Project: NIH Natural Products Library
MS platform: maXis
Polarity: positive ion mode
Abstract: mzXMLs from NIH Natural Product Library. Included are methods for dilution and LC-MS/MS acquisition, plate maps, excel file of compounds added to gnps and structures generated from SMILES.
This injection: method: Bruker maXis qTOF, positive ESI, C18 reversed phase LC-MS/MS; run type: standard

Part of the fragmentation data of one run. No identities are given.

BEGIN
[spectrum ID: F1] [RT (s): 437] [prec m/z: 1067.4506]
| m/z | intensity |
| ----- | ----- |
| 158.9685 | 214 |
| 222.2340 | 265 |
| 226.9525 | 245 |
| 316.0063 | 275 |
| 536.2061 | 229 |
| 537.3912 | 326 |
| 553.2582 | 280 |
| 553.3645 | 999 |
| 554.2526 | 336 |
| 554.3731 | 443 |
| 557.3665 | 265 |
| 744.6128 | 224 |
| 774.6439 | 250 |
| 811.9753 | 219 |
END

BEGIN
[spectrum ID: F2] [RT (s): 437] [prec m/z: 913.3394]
| m/z | intensity |
| ----- | ----- |
| 107.9672 | 139 |
| 177.0617 | 226 |
| 213.0938 | 148 |
| 243.0845 | 151 |
| 248.1374 | 127 |
| 265.9592 | 127 |
| 305.8155 | 145 |
| 395.3199 | 151 |
| 399.2108 | 999 |
| 400.8036 | 157 |
| 414.7613 | 139 |
| 535.9619 | 151 |
| 537.3965 | 166 |
| 761.4120 | 178 |
END

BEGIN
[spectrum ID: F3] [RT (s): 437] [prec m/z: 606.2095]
| m/z | intensity |
| ----- | ----- |
| 155.0628 | 412 |
| 184.8928 | 587 |
| 249.1322 | 537 |
| 278.1605 | 687 |
| 282.2784 | 500 |
| 328.0418 | 500 |
| 394.3905 | 412 |
| 518.6141 | 612 |
| 537.3931 | 737 |
| 538.6746 | 549 |
| 569.3461 | 500 |
| 603.4102 | 924 |
| 603.4387 | 999 |
| 604.4628 | 749 |
END

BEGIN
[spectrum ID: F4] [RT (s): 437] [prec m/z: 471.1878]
| m/z | intensity |
| ----- | ----- |
| 99.0617 | 910 |
| 116.0480 | 688 |
| 125.1029 | 288 |
| 127.0067 | 754 |
| 129.9869 | 799 |
| 187.0668 | 999 |
| 204.0971 | 977 |
| 237.1386 | 732 |
| 310.3183 | 954 |
| 341.6583 | 732 |
| 342.4203 | 621 |
| 393.3675 | 222 |
| 469.3150 | 732 |
| 469.6537 | 466 |
END

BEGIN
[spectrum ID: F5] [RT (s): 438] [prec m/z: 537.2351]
| m/z | intensity |
| ----- | ----- |
| 129.9847 | 758 |
| 181.0779 | 723 |
| 184.8846 | 930 |
| 202.0663 | 878 |
| 238.8580 | 792 |
| 302.1272 | 999 |
| 347.6699 | 775 |
| 365.3228 | 775 |
| 371.2098 | 930 |
| 383.2452 | 792 |
| 406.4214 | 999 |
| 452.7457 | 913 |
| 500.9323 | 740 |
| 535.4183 | 775 |
END

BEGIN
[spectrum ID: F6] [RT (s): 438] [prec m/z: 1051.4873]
| m/z | intensity |
| ----- | ----- |
| 537.3938 | 999 |
| 538.3967 | 335 |
| 539.3953 | 100 |
| 540.3993 | 21 |
END

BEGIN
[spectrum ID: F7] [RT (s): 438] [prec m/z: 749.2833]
| m/z | intensity |
| ----- | ----- |
| 133.9790 | 580 |
| 222.8515 | 596 |
| 353.8275 | 999 |
| 409.1382 | 645 |
| 474.8567 | 967 |
| 480.7733 | 660 |
| 531.1669 | 580 |
| 561.9853 | 645 |
| 579.3337 | 612 |
| 599.7158 | 645 |
| 636.4609 | 645 |
| 640.4992 | 612 |
| 668.4299 | 725 |
| 714.3983 | 725 |
END

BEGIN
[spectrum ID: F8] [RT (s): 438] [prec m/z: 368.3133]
| m/z | intensity |
| ----- | ----- |
| 135.0038 | 509 |
| 142.1586 | 547 |
| 169.0324 | 980 |
| 177.8916 | 999 |
| 265.0215 | 641 |
| 273.1017 | 717 |
| 330.1328 | 547 |
END

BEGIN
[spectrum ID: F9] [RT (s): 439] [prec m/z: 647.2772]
| m/z | intensity |
| ----- | ----- |
| 102.9075 | 726 |
| 118.9952 | 463 |
| 121.0185 | 368 |
| 122.0155 | 379 |
| 137.0069 | 999 |
| 139.0012 | 515 |
| 279.1705 | 452 |
| 360.9839 | 610 |
| 391.2978 | 494 |
| 447.7245 | 473 |
| 561.4015 | 547 |
| 604.7171 | 515 |
| 622.9316 | 431 |
| 645.4692 | 420 |
END

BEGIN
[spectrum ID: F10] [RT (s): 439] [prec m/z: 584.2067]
| m/z | intensity |
| ----- | ----- |
| 135.0015 | 886 |
| 147.0527 | 829 |
| 176.1201 | 942 |
| 200.8657 | 829 |
| 200.9504 | 829 |
| 265.9364 | 773 |
| 309.1273 | 810 |
| 381.3463 | 678 |
| 501.3792 | 999 |
| 518.8497 | 867 |
| 569.3175 | 697 |
| 581.3834 | 697 |
| 582.3585 | 678 |
| 582.4036 | 792 |
END

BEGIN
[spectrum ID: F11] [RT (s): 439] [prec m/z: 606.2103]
| m/z | intensity |
| ----- | ----- |
| 198.1137 | 363 |
| 283.2924 | 452 |
| 285.0975 | 289 |
| 341.2607 | 355 |
| 387.2571 | 303 |
| 537.3873 | 888 |
| 538.3794 | 355 |
| 539.4000 | 518 |
| 573.3520 | 474 |
| 594.6140 | 303 |
| 603.3102 | 392 |
| 603.4411 | 999 |
| 604.3207 | 355 |
| 604.4418 | 296 |
END

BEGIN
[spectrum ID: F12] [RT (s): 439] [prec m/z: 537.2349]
| m/z | intensity |
| ----- | ----- |
| 98.9706 | 670 |
| 129.9872 | 657 |
| 143.0131 | 670 |
| 184.8848 | 591 |
| 250.9892 | 618 |
| 268.3014 | 684 |
| 270.9748 | 591 |
| 300.0309 | 591 |
| 369.2014 | 999 |
| 409.8675 | 697 |
| 466.4289 | 631 |
| 504.5786 | 591 |
| 534.8339 | 591 |
| 535.6489 | 657 |
END

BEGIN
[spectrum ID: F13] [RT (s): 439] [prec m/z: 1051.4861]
| m/z | intensity |
| ----- | ----- |
| 537.3940 | 999 |
| 538.3966 | 308 |
| 539.3967 | 113 |
| 540.3939 | 22 |
END

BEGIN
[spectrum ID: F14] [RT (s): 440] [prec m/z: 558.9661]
| m/z | intensity |
| ----- | ----- |
| 182.8930 | 774 |
| 201.1113 | 877 |
| 225.0587 | 999 |
| 230.9246 | 713 |
| 245.9509 | 856 |
| 251.0460 | 958 |
| 321.0896 | 795 |
| 329.0846 | 734 |
| 350.8577 | 754 |
| 371.1741 | 672 |
| 374.8643 | 672 |
| 443.2342 | 672 |
| 557.4117 | 672 |
| 557.4419 | 978 |
END

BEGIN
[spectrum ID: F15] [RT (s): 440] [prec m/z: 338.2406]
| m/z | intensity |
| ----- | ----- |
| 106.0752 | 736 |
| 107.0847 | 981 |
| 110.9805 | 596 |
| 135.1103 | 579 |
| 150.0876 | 736 |
| 151.9660 | 824 |
| 184.8902 | 999 |
| 216.9784 | 648 |
| 287.7553 | 719 |
| 322.1497 | 946 |
END

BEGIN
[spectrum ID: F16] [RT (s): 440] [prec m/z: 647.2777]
| m/z | intensity |
| ----- | ----- |
| 123.0037 | 666 |
| 137.0044 | 729 |
| 144.0753 | 666 |
| 151.9758 | 682 |
| 154.0092 | 951 |
| 155.0087 | 809 |
| 169.1956 | 697 |
| 172.0083 | 745 |
| 239.0828 | 777 |
| 280.9092 | 840 |
| 293.9054 | 777 |
| 421.1863 | 887 |
| 428.9828 | 793 |
| 561.3937 | 999 |
END

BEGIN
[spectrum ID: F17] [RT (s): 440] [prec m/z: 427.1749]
| m/z | intensity |
| ----- | ----- |
| 123.1141 | 737 |
| 194.0367 | 999 |
| 226.9526 | 147 |
| 249.8963 | 491 |
| 283.0247 | 573 |
| 289.1581 | 508 |
| 311.2982 | 688 |
| 357.1412 | 197 |
| 372.1487 | 459 |
| 391.8889 | 82 |
| 425.2685 | 508 |
END

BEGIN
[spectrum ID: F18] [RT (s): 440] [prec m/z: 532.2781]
| m/z | intensity |
| ----- | ----- |
| 98.9845 | 395 |
| 107.0552 | 344 |
| 107.9673 | 353 |
| 115.0191 | 361 |
| 143.0171 | 999 |
| 144.0156 | 403 |
| 184.8875 | 302 |
| 211.0303 | 378 |
| 236.1376 | 386 |
| 285.0439 | 319 |
| 299.0836 | 353 |
| 302.1340 | 302 |
| 397.7853 | 336 |
| 403.1741 | 327 |
END

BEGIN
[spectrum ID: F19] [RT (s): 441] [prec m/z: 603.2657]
| m/z | intensity |
| ----- | ----- |
| 142.1254 | 462 |
| 166.9764 | 321 |
| 180.9788 | 306 |
| 182.8929 | 298 |
| 201.1197 | 298 |
| 250.0693 | 335 |
| 252.8814 | 350 |
| 327.2313 | 291 |
| 329.1061 | 373 |
| 518.3604 | 328 |
| 537.3967 | 999 |
| 571.3567 | 343 |
| 574.5676 | 350 |
| 601.6671 | 522 |
END

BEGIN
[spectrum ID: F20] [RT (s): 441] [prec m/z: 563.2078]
| m/z | intensity |
| ----- | ----- |
| 117.0708 | 333 |
| 158.9635 | 431 |
| 216.1728 | 313 |
| 216.8464 | 480 |
| 226.9555 | 343 |
| 247.8961 | 294 |
| 274.0235 | 323 |
| 305.1546 | 470 |
| 498.2988 | 294 |
| 538.3005 | 284 |
| 559.4651 | 382 |
| 560.3212 | 333 |
| 560.4210 | 637 |
| 561.4097 | 999 |
END

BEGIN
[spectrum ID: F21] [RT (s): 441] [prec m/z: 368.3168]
| m/z | intensity |
| ----- | ----- |
| 97.1044 | 999 |
| 148.0803 | 745 |
| 163.0571 | 727 |
| 209.7946 | 91 |
| 281.8606 | 690 |
| 285.0069 | 745 |
| 325.3259 | 818 |
| 346.9838 | 745 |
| 364.7525 | 327 |
| 366.2174 | 509 |
END

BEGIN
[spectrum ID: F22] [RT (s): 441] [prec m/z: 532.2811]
| m/z | intensity |
| ----- | ----- |
| 115.0191 | 321 |
| 143.0146 | 999 |
| 160.0746 | 304 |
| 187.0941 | 356 |
| 236.8996 | 443 |
| 271.1385 | 287 |
| 337.2508 | 269 |
| 385.7782 | 391 |
| 466.3083 | 374 |
| 482.3763 | 330 |
| 527.5449 | 278 |
| 529.4050 | 304 |
| 530.3462 | 321 |
| 530.6167 | 269 |
END

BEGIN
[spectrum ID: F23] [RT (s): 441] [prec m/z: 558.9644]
| m/z | intensity |
| ----- | ----- |
| 197.9401 | 882 |
| 250.9733 | 533 |
| 255.3052 | 633 |
| 256.9232 | 699 |
| 283.1083 | 683 |
| 306.7211 | 816 |
| 336.9000 | 999 |
| 351.2678 | 683 |
| 524.3635 | 899 |
| 525.3392 | 649 |
| 551.2982 | 733 |
| 554.3774 | 783 |
| 557.3054 | 816 |
| 557.3383 | 633 |
END

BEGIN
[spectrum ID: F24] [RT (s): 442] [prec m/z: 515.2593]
| m/z | intensity |
| ----- | ----- |
| 105.0021 | 405 |
| 107.9693 | 70 |
| 109.0661 | 71 |
| 115.0209 | 348 |
| 133.0351 | 71 |
| 143.0160 | 999 |
| 144.0184 | 197 |
| 145.0134 | 77 |
| 202.1145 | 106 |
| 248.1468 | 77 |
| 272.0700 | 71 |
| 393.9717 | 71 |
| 456.3057 | 133 |
| 457.3083 | 74 |
END

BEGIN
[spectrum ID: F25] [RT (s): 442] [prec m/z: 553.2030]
| m/z | intensity |
| ----- | ----- |
| 183.1244 | 292 |
| 216.9291 | 416 |
| 227.1775 | 327 |
| 243.9386 | 398 |
| 298.3370 | 592 |
| 313.1752 | 345 |
| 317.9410 | 292 |
| 383.2180 | 318 |
| 473.3357 | 327 |
| 518.3467 | 371 |
| 550.6289 | 999 |
| 550.6909 | 398 |
| 551.3434 | 504 |
| 551.6205 | 628 |
END

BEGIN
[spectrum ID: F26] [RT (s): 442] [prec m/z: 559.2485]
| m/z | intensity |
| ----- | ----- |
| 174.9520 | 688 |
| 184.8874 | 590 |
| 191.0595 | 999 |
| 198.9803 | 671 |
| 281.2959 | 671 |
| 301.2109 | 590 |
| 304.0778 | 671 |
| 465.2517 | 557 |
| 515.2746 | 606 |
| 525.3529 | 606 |
| 526.7954 | 671 |
| 530.9055 | 688 |
| 531.4055 | 852 |
| 533.4537 | 720 |
END

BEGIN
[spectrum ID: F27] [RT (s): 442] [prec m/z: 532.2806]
| m/z | intensity |
| ----- | ----- |
| 104.9976 | 369 |
| 105.0506 | 246 |
| 115.0233 | 277 |
| 123.1185 | 407 |
| 133.0362 | 254 |
| 143.0130 | 999 |
| 144.0203 | 377 |
| 161.0303 | 377 |
| 220.0586 | 300 |
| 255.1716 | 300 |
| 315.3274 | 315 |
| 323.2042 | 423 |
| 346.7836 | 238 |
| 385.1842 | 284 |
END

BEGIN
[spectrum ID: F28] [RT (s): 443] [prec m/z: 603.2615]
| m/z | intensity |
| ----- | ----- |
| 103.0489 | 296 |
| 212.9792 | 302 |
| 228.1396 | 424 |
| 229.1405 | 285 |
| 293.1551 | 349 |
| 354.9441 | 290 |
| 518.3549 | 290 |
| 537.2943 | 418 |
| 537.3914 | 999 |
| 538.4023 | 819 |
| 539.3770 | 366 |
| 539.4093 | 314 |
| 582.6535 | 360 |
| 600.0767 | 418 |
END

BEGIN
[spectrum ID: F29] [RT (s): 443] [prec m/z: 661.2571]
| m/z | intensity |
| ----- | ----- |
| 219.7930 | 485 |
| 311.2797 | 500 |
| 312.2637 | 602 |
| 322.8680 | 632 |
| 331.8885 | 588 |
| 351.8760 | 602 |
| 355.2441 | 573 |
| 427.3065 | 558 |
| 434.9058 | 690 |
| 537.3958 | 558 |
| 538.3929 | 529 |
| 615.4436 | 999 |
| 633.4620 | 500 |
| 658.8986 | 514 |
END

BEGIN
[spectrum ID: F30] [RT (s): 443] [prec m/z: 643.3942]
| m/z | intensity |
| ----- | ----- |
| 114.0180 | 536 |
| 121.0168 | 768 |
| 138.0132 | 484 |
| 140.9935 | 599 |
| 155.0243 | 610 |
| 171.0168 | 484 |
| 284.2667 | 725 |
| 374.2901 | 473 |
| 391.3105 | 778 |
| 466.8457 | 536 |
| 528.6700 | 515 |
| 537.3984 | 999 |
| 538.4160 | 715 |
| 625.5871 | 463 |
END

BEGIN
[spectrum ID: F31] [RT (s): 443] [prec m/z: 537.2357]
| m/z | intensity |
| ----- | ----- |
| 159.1367 | 292 |
| 162.0573 | 409 |
| 177.0087 | 292 |
| 187.1485 | 331 |
| 207.0420 | 311 |
| 223.1814 | 292 |
| 235.1262 | 324 |
| 300.9829 | 324 |
| 334.3950 | 331 |
| 369.2066 | 999 |
| 378.8397 | 370 |
| 500.1014 | 324 |
| 508.5246 | 344 |
| 535.3187 | 337 |
END

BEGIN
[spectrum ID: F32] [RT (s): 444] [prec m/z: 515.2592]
| m/z | intensity |
| ----- | ----- |
| 105.0001 | 138 |
| 115.0220 | 380 |
| 115.0418 | 103 |
| 116.0254 | 110 |
| 117.0156 | 112 |
| 133.0294 | 261 |
| 142.9594 | 103 |
| 143.0164 | 999 |
| 145.0116 | 274 |
| 161.0247 | 288 |
| 171.2078 | 114 |
| 221.1109 | 101 |
| 344.1791 | 154 |
| 456.3076 | 200 |
END

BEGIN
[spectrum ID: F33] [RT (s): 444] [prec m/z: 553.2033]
| m/z | intensity |
| ----- | ----- |
| 149.0846 | 330 |
| 154.1203 | 304 |
| 162.9275 | 434 |
| 252.9035 | 530 |
| 258.1400 | 391 |
| 298.3461 | 756 |
| 301.2079 | 999 |
| 360.2923 | 321 |
| 494.0384 | 426 |
| 550.6300 | 565 |
| 551.3209 | 487 |
| 551.3269 | 321 |
| 551.3696 | 321 |
| 551.6066 | 339 |
END

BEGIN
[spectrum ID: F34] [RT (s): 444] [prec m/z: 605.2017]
| m/z | intensity |
| ----- | ----- |
| 137.0115 | 223 |
| 149.1332 | 213 |
| 190.1609 | 218 |
| 200.1377 | 228 |
| 269.1365 | 259 |
| 292.1166 | 223 |
| 463.3047 | 238 |
| 537.3914 | 999 |
| 538.3965 | 345 |
| 558.3771 | 213 |
| 602.3756 | 213 |
| 602.4504 | 284 |
| 603.4066 | 431 |
| 603.4438 | 355 |
END

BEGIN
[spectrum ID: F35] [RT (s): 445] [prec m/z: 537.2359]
| m/z | intensity |
| ----- | ----- |
| 159.0511 | 411 |
| 217.1040 | 420 |
| 229.9212 | 378 |
| 268.8586 | 403 |
| 294.6799 | 386 |
| 332.9512 | 361 |
| 366.1102 | 369 |
| 369.2029 | 999 |
| 415.3608 | 403 |
| 447.4586 | 361 |
| 496.2742 | 411 |
| 500.2637 | 394 |
| 514.7996 | 394 |
| 529.1498 | 361 |
END

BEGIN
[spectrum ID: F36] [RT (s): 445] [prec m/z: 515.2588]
| m/z | intensity |
| ----- | ----- |
| 104.9981 | 194 |
| 115.0221 | 418 |
| 127.0065 | 81 |
| 133.0313 | 92 |
| 135.1147 | 88 |
| 143.0151 | 999 |
| 144.0197 | 201 |
| 156.0906 | 79 |
| 161.0229 | 79 |
| 191.1775 | 95 |
| 271.2528 | 95 |
| 429.2994 | 79 |
| 483.5041 | 88 |
| 512.8236 | 90 |
END

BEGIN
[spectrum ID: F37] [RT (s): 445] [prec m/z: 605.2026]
| m/z | intensity |
| ----- | ----- |
| 156.9497 | 126 |
| 164.9865 | 112 |
| 179.9999 | 138 |
| 181.9786 | 155 |
| 183.0057 | 126 |
| 198.0098 | 126 |
| 230.2412 | 146 |
| 303.2935 | 126 |
| 537.3934 | 999 |
| 538.3820 | 224 |
| 539.3869 | 227 |
| 602.3713 | 144 |
| 603.3879 | 121 |
| 603.4475 | 169 |
END

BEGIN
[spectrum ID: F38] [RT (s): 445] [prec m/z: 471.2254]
| m/z | intensity |
| ----- | ----- |
| 116.0487 | 999 |
| 129.9913 | 469 |
| 141.1304 | 361 |
| 172.1146 | 951 |
| 227.1951 | 530 |
| 246.1128 | 445 |
| 286.0355 | 409 |
| 350.6781 | 337 |
| 352.1033 | 373 |
| 358.3036 | 445 |
| 359.0311 | 301 |
| 363.1952 | 445 |
| 389.4334 | 517 |
| 469.2994 | 457 |
END

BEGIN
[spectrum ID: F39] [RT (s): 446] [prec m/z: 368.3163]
| m/z | intensity |
| ----- | ----- |
| 125.8362 | 474 |
| 152.0173 | 999 |
| 182.8926 | 542 |
| 268.9892 | 643 |
| 294.7346 | 559 |
| 301.2104 | 711 |
| 324.3246 | 660 |
END

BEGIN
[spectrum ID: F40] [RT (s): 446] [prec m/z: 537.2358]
| m/z | intensity |
| ----- | ----- |
| 108.0975 | 295 |
| 286.8744 | 388 |
| 335.2687 | 302 |
| 368.0245 | 309 |
| 369.2105 | 999 |
| 425.0421 | 323 |
| 430.6945 | 295 |
| 438.0739 | 316 |
| 451.3954 | 295 |
| 459.0217 | 295 |
| 459.6658 | 323 |
| 490.8227 | 338 |
| 495.2818 | 323 |
| 506.1885 | 309 |
END

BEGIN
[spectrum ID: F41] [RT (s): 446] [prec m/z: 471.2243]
| m/z | intensity |
| ----- | ----- |
| 172.1149 | 999 |
| 184.8872 | 398 |
| 250.0582 | 430 |
| 353.1275 | 430 |
| 369.3621 | 408 |
| 371.2541 | 322 |
| 379.8394 | 548 |
| 385.1799 | 430 |
| 399.2707 | 387 |
| 410.7780 | 365 |
| 441.3583 | 451 |
| 445.2009 | 591 |
| 462.8417 | 387 |
| 469.3111 | 505 |
END

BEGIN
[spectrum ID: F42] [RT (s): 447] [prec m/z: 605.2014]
| m/z | intensity |
| ----- | ----- |
| 158.9633 | 343 |
| 164.9814 | 247 |
| 321.2532 | 343 |
| 327.2309 | 235 |
| 409.2918 | 259 |
| 460.7588 | 229 |
| 521.5816 | 313 |
| 537.3949 | 999 |
| 538.3940 | 860 |
| 539.3842 | 391 |
| 576.9596 | 337 |
| 601.8715 | 265 |
| 602.5846 | 259 |
| 603.4199 | 421 |
END

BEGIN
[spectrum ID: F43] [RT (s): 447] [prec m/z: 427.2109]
| m/z | intensity |
| ----- | ----- |
| 121.0994 | 999 |
| 179.0800 | 639 |
| 232.0174 | 659 |
| 306.8463 | 779 |
| 311.3039 | 800 |
| 325.3291 | 939 |
| 336.9106 | 879 |
| 372.1481 | 619 |
| 375.6656 | 460 |
| 378.0688 | 719 |
| 383.4593 | 380 |
| 384.9651 | 539 |
| 386.0358 | 340 |
| 425.1652 | 160 |
END

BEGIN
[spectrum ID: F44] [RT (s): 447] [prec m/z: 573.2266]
| m/z | intensity |
| ----- | ----- |
| 100.9464 | 647 |
| 184.8883 | 563 |
| 186.9469 | 535 |
| 194.9496 | 676 |
| 240.9633 | 605 |
| 289.8688 | 633 |
| 301.2106 | 647 |
| 317.8555 | 605 |
| 409.1529 | 999 |
| 425.0791 | 478 |
| 472.3269 | 647 |
| 535.2797 | 521 |
| 569.4025 | 535 |
| 570.3384 | 563 |
END

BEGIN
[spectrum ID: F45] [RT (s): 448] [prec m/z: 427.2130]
| m/z | intensity |
| ----- | ----- |
| 151.1892 | 999 |
| 155.0284 | 520 |
| 158.1090 | 853 |
| 294.1476 | 936 |
| 311.3008 | 645 |
| 349.3010 | 624 |
| 350.2427 | 811 |
| 357.1372 | 687 |
| 390.6918 | 895 |
| 393.8611 | 582 |
| 394.1139 | 562 |
| 398.7741 | 957 |
| 416.3517 | 645 |
| 425.2857 | 562 |
END

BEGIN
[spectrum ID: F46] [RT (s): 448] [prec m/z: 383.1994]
| m/z | intensity |
| ----- | ----- |
| 174.8665 | 122 |
| 219.0706 | 682 |
| 270.3132 | 780 |
| 297.2826 | 999 |
| 298.0345 | 755 |
| 322.3031 | 950 |
| 324.3251 | 658 |
| 326.1628 | 731 |
| 372.8860 | 439 |
| 381.2336 | 487 |
END

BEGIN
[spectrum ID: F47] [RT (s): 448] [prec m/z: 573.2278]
| m/z | intensity |
| ----- | ----- |
| 133.0959 | 576 |
| 144.9437 | 525 |
| 184.8901 | 609 |
| 210.0627 | 677 |
| 215.1177 | 796 |
| 222.9496 | 965 |
| 226.9555 | 627 |
| 273.2136 | 745 |
| 281.2728 | 864 |
| 325.2756 | 542 |
| 357.1598 | 609 |
| 374.1938 | 542 |
| 501.4002 | 508 |
| 540.3573 | 999 |
END

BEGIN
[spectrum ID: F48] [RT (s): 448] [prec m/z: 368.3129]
| m/z | intensity |
| ----- | ----- |
| 118.9084 | 919 |
| 184.9225 | 779 |
| 212.1796 | 999 |
| 262.7266 | 619 |
| 268.2621 | 260 |
| 333.9402 | 340 |
| 344.7112 | 679 |
END

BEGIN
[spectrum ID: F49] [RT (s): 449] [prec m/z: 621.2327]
| m/z | intensity |
| ----- | ----- |
| 170.9527 | 236 |
| 171.0073 | 244 |
| 184.8874 | 236 |
| 211.1892 | 240 |
| 240.9593 | 999 |
| 242.9590 | 467 |
| 322.1138 | 231 |
| 323.7089 | 231 |
| 409.1423 | 279 |
| 411.1426 | 310 |
| 537.3893 | 336 |
| 577.3470 | 310 |
| 578.3310 | 236 |
| 579.3311 | 249 |
END

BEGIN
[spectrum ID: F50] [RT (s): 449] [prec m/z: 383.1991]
| m/z | intensity |
| ----- | ----- |
| 164.8640 | 595 |
| 172.1153 | 999 |
| 182.9656 | 914 |
| 214.0100 | 871 |
| 220.0616 | 106 |
| 298.1481 | 786 |
| 312.8549 | 468 |
| 324.3718 | 893 |
| 381.1793 | 638 |
END

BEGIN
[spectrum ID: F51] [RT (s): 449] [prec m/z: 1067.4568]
| m/z | intensity |
| ----- | ----- |
| 135.0016 | 104 |
| 263.9831 | 91 |
| 369.2057 | 102 |
| 385.1960 | 91 |
| 415.1993 | 115 |
| 499.2012 | 96 |
| 530.2960 | 96 |
| 537.3962 | 187 |
| 553.3660 | 999 |
| 554.3644 | 470 |
| 555.3701 | 135 |
| 556.3662 | 115 |
| 573.7523 | 139 |
| 577.3620 | 102 |
END

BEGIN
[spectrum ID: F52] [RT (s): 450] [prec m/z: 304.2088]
| m/z | intensity |
| ----- | ----- |
| 116.9266 | 266 |
| 158.9535 | 533 |
| 162.9403 | 433 |
| 179.1801 | 55 |
| 190.9963 | 144 |
| 212.2364 | 999 |
| 213.2333 | 289 |
| 223.0002 | 389 |
| 230.9881 | 411 |
| 258.0954 | 488 |
| 264.0089 | 555 |
| 275.1118 | 322 |
| 302.1893 | 444 |
END

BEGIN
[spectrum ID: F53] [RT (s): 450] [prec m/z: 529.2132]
| m/z | intensity |
| ----- | ----- |
| 97.0652 | 796 |
| 115.0255 | 779 |
| 135.9722 | 829 |
| 140.1369 | 660 |
| 143.0135 | 999 |
| 185.8932 | 558 |
| 226.1258 | 745 |
| 244.1470 | 745 |
| 261.1457 | 660 |
| 270.2413 | 677 |
| 312.1723 | 813 |
| 442.3170 | 626 |
| 495.2647 | 829 |
| 526.3206 | 593 |
END

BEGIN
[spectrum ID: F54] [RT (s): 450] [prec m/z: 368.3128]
| m/z | intensity |
| ----- | ----- |
| 168.0223 | 382 |
| 185.1906 | 672 |
| 225.0915 | 690 |
| 226.2725 | 872 |
| 226.9526 | 617 |
| 230.0302 | 472 |
| 250.0316 | 999 |
| 256.1104 | 836 |
| 276.7185 | 600 |
| 301.2080 | 727 |
| 302.2205 | 491 |
| 317.1431 | 872 |
| 324.3253 | 672 |
| 325.2003 | 727 |
END

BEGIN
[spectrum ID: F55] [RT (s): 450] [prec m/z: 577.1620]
| m/z | intensity |
| ----- | ----- |
| 143.1142 | 271 |
| 168.9430 | 291 |
| 183.0949 | 265 |
| 240.9589 | 999 |
| 242.9553 | 271 |
| 283.2591 | 337 |
| 409.1415 | 410 |
| 411.1508 | 291 |
| 486.3888 | 304 |
| 522.7971 | 291 |
| 533.5967 | 384 |
| 574.3997 | 331 |
| 574.4437 | 278 |
| 575.4050 | 344 |
END

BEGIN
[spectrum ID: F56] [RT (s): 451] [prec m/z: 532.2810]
| m/z | intensity |
| ----- | ----- |
| 115.0404 | 369 |
| 116.0287 | 418 |
| 143.0150 | 999 |
| 161.0328 | 344 |
| 174.0240 | 270 |
| 179.0056 | 279 |
| 193.0181 | 270 |
| 250.9355 | 352 |
| 360.2091 | 270 |
| 385.1685 | 385 |
| 404.2536 | 287 |
| 496.7449 | 344 |
| 529.3664 | 696 |
| 530.3848 | 426 |
END

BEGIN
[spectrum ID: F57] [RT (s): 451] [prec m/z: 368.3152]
| m/z | intensity |
| ----- | ----- |
| 133.9145 | 533 |
| 148.0996 | 999 |
| 184.1979 | 644 |
| 204.1483 | 666 |
| 248.9814 | 821 |
| 255.2892 | 732 |
| 273.3287 | 200 |
| 323.9166 | 932 |
| 324.3250 | 244 |
| 327.1844 | 400 |
| 338.1138 | 821 |
END

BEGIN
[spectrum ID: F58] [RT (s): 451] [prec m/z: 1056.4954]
| m/z | intensity |
| ----- | ----- |
| 537.3939 | 941 |
| 538.3975 | 999 |
| 539.3953 | 363 |
| 540.3955 | 112 |
END

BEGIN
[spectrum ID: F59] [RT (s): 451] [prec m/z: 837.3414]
| m/z | intensity |
| ----- | ----- |
| 97.0789 | 623 |
| 184.1466 | 623 |
| 184.8855 | 636 |
| 190.0045 | 506 |
| 244.9405 | 558 |
| 252.8712 | 999 |
| 261.0710 | 480 |
| 311.3534 | 480 |
| 319.2198 | 519 |
| 323.1648 | 493 |
| 463.2018 | 584 |
| 499.7614 | 584 |
| 582.6823 | 519 |
| 712.7024 | 545 |
END

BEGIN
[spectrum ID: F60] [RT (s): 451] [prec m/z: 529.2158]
| m/z | intensity |
| ----- | ----- |
| 104.9999 | 999 |
| 107.9672 | 647 |
| 141.0242 | 627 |
| 143.0149 | 901 |
| 174.1290 | 705 |
| 196.0072 | 901 |
| 277.1821 | 882 |
| 286.3052 | 901 |
| 341.1582 | 822 |
| 373.2242 | 587 |
| 465.2859 | 627 |
| 487.3240 | 647 |
| 493.1010 | 686 |
| 523.6800 | 921 |
END
